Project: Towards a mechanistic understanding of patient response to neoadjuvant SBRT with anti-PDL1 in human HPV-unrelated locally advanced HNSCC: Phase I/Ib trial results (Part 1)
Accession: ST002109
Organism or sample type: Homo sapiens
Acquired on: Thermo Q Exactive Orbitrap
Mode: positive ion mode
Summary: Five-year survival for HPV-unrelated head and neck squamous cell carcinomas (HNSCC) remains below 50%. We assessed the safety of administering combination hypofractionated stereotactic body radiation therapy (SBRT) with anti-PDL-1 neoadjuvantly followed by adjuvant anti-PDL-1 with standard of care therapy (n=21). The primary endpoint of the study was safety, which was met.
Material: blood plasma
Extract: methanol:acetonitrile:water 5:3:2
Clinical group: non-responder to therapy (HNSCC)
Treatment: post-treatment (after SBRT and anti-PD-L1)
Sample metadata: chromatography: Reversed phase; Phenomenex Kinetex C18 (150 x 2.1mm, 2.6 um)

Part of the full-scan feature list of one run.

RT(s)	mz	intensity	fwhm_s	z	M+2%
23	116.972	3.1e4	21	-	-
23	172.018	2.7e4	8	-	-
23	163.112	2.4e4	5	-	-
23	658.224	3.1e4	4	-	-
23	357.066	2.9e4	7	-	-
23	241.179	2.8e4	23	-	-
23	127.967	2.8e4	4	-	-
23	152.082	2.4e4	3	-	-
24	139.963	2.4e4	9	-	-
24	115.095	2.6e4	6	-	-
25	253.216	2.9e4	21	-	-
25	305.179	2.6e4	4	-	-
25	165.983	2.3e4	4	-	-
25	120.081	2.2e4	2	-	-
25	315.093	1.0e5	33	-	-
25	667.176	2.8e4	2	-	-
25	176.030	2.8e4	7	-	-
25	227.022	2.8e4	13	-	-
25	107.086	2.6e4	7	-	-
25	200.201	2.3e4	2	-	-
25	333.119	2.3e4	2	-	-
25	331.284	3.6e4	12	-	-
25	232.980	3.4e4	3	-	-
25	201.148	3.3e4	9	-	-
25	100.510	3.3e4	9	-	-
25	113.096	3.0e4	21	-	-
25	237.221	2.8e4	3	-	-
26	94.066	2.8e4	12	-	-
26	100.012	2.5e4	6	-	-
26	172.169	2.6e4	3	-	-
28	73.533	2.3e4	4	-	-
28	202.029	3.0e4	6	-	-
28	182.117	2.4e4	3	-	-
28	88.113	3.1e4	6	-	-
28	190.979	2.7e4	4	-	-
28	154.122	2.6e4	8	-	-
29	188.092	2.7e4	4	-	-
29	127.967	2.0e4	2	-	-
29	167.081	2.8e4	6	-	-
29	191.956	2.7e4	4	-	-
30	374.098	2.8e4	4	-	-
30	150.055	2.6e4	8	-	-
30	436.165	2.5e4	3	-	-
30	269.247	3.1e4	3	-	-
30	100.012	2.9e4	4	-	-
30	658.224	2.8e4	4	-	-
30	126.046	2.5e4	5	-	-
30	305.178	2.5e4	4	-	-
30	193.122	2.4e4	2	-	-
31	157.050	2.6e4	7	-	-
31	301.140	2.8e4	5	-	-
31	119.082	2.7e4	2	-	-
31	89.072	2.6e4	5	-	-
31	237.221	2.4e4	3	-	-
31	510.185	3.3e4	5	-	-
31	594.157	3.2e4	27	-	-
31	202.107	3.2e4	14	-	-
32	97.515	3.4e4	7	-	-
32	181.988	3.0e4	9	-	-
32	100.510	2.8e4	2	-	-
33	193.002	1.6e5	3	-	-
33	133.968	1.0e5	2	-	-
33	216.018	2.8e5	3	-	-
33	174.991	2.8e5	3	-	-
33	276.954	2.3e5	3	-	-
33	115.029	2.1e5	2	-	-
33	156.984	1.7e5	2	-	-
33	186.018	1.6e5	3	-	-
33	177.007	1.6e5	3	-	-
33	211.039	1.5e5	3	-	-
33	188.023	1.3e5	3	-	-
33	270.964	1.2e5	2	-	-
33	155.013	1.2e5	2	-	-
33	144.992	1.1e5	3	-	-
33	278.987	1.1e5	2	-	-
33	174.995	9.0e4	1	-	-
33	74.033	2.8e5	2	-	-
33	283.992	2.6e5	3	-	-
33	260.977	2.0e5	2	-	-
33	247.948	1.2e5	2	-	-
33	325.019	1.2e5	2	-	-
33	107.040	1.2e5	2	-	-
33	245.915	8.9e4	2	-	-
33	229.938	8.0e4	1	-	-
33	317.981	7.2e4	1	-	-
34	136.001	7.7e4	2	-	-
34	286.025	2.5e5	2	-	-
34	159.017	2.0e5	2	-	-
34	182.033	1.9e5	2	-	-
34	177.024	1.7e5	2	-	-
34	143.004	1.4e5	2	-	-
34	177.051	1.1e5	2	-	-
34	180.996	2.2e5	1	-	-
34	195.061	2.0e5	3	-	-
34	238.000	1.8e5	2	-	-
34	310.953	1.8e5	2	-	-
34	170.041	1.5e5	3	-	-
34	174.025	9.4e4	1	-	-
34	161.029	9.2e4	2	-	-
35	165.067	2.6e5	2	-	-
